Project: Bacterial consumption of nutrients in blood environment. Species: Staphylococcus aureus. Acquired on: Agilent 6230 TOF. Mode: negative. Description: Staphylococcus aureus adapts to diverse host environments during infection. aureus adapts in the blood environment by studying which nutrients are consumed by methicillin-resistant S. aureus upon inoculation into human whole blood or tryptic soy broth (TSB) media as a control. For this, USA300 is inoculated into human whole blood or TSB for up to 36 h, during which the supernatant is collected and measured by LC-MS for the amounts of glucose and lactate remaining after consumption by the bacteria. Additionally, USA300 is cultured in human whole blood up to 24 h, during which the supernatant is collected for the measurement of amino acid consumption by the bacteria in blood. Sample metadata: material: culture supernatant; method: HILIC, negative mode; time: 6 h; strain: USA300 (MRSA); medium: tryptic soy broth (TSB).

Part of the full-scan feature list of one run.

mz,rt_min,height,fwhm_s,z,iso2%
383.057,0.78,1.5e4,5,-,-
336.948,0.78,1.5e4,4,-,-
212.001,0.78,1.5e4,6,-,-
192.962,0.78,1.4e4,7,-,-
449.067,0.78,1.3e4,5,-,-
384.061,0.78,1.0e4,4,-,-
211.931,0.78,1.0e4,5,-,-
663.479,0.78,9.9e3,4,-,-
184.910,0.78,9.2e3,6,-,-
231.990,0.78,8.2e3,6,-,-
474.063,0.78,7.9e3,5,-,-
433.039,0.78,7.6e3,6,-,-
357.834,0.78,6.9e3,4,-,-
355.837,0.78,6.7e3,4,-,-
385.059,0.78,6.2e3,4,-,-
410.981,0.78,6.0e3,12,-,-
498.086,0.78,5.9e3,4,-,-
451.991,0.78,5.8e3,14,-,-
542.111,0.78,5.5e3,6,-,-
637.147,0.79,4.1e4,7,1,15
84.951,0.79,3.1e4,7,-,-
79.957,0.79,2.8e4,9,-,-
249.968,0.79,1.3e4,7,-,-
335.939,0.79,1.1e4,5,-,-
379.966,0.79,9.8e3,12,-,-
270.983,0.79,8.8e3,11,-,-
458.066,0.79,7.9e3,9,-,-
627.106,0.79,7.4e3,12,-,-
172.939,0.79,6.6e3,6,-,-
365.952,0.79,6.2e3,7,-,-
424.084,0.81,2.7e4,8,1,19
286.004,0.81,2.1e4,8,-,-
270.749,0.81,2.0e4,4,-,-
214.969,0.81,1.7e4,8,-,-
401.031,0.81,1.3e4,4,-,-
290.069,0.81,1.0e4,8,-,-
284.988,0.81,8.5e3,10,-,-
378.923,0.81,7.5e3,12,-,-
421.934,0.81,7.0e3,7,-,-
362.001,0.81,6.2e3,5,-,-
